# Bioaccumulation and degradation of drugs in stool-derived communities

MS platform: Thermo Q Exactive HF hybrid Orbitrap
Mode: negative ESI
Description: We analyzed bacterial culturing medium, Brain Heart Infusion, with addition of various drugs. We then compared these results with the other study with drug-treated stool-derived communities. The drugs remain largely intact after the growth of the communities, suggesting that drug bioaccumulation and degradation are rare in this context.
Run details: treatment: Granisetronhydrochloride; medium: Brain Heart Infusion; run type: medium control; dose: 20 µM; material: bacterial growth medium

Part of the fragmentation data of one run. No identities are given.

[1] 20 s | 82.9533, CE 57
peak_mz:
66.958 82.953
Abund:
12 100

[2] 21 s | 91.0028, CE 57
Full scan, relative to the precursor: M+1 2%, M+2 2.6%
peak_mz:
84.011
Abund:
100

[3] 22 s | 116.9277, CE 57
peak_mz:
73.029 99.925 103.972 116.928
Abund:
5 74 3 100

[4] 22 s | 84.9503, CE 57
peak_mz:
57.758 61.280 65.317 68.955 84.950
Abund:
1 1 1 11 100

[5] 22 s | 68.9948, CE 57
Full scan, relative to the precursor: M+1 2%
peak_mz:
55.188 65.323 68.995
Abund:
5 6 100

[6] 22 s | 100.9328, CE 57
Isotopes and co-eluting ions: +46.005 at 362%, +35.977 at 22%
peak_mz:
99.925 100.932 100.945 100.952
Abund:
100 10 25 7

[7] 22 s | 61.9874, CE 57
peak_mz:
54.510 61.987
Abund:
2 100

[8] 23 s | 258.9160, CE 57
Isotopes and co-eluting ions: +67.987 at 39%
peak_mz:
68.995 102.948 138.127 146.938 164.972 249.028
Abund:
44 50 39 100 29 34

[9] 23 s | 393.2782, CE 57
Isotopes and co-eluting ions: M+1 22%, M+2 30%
peak_mz:
59.938 133.896 206.058 322.054
Abund:
73 100 87 80

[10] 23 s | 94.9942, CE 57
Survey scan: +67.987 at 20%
peak_mz:
53.986 56.202 56.205 58.356 60.154 72.481 90.422 94.994
Abund:
18 17 17 16 16 20 16 100

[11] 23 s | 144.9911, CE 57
peak_mz:
68.382 79.780 89.583 100.953 107.619 115.920
Abund:
43 53 44 53 46 100

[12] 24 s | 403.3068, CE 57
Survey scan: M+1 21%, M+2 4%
peak_mz:
76.012 218.066 226.806 293.218
Abund:
100 93 97 88
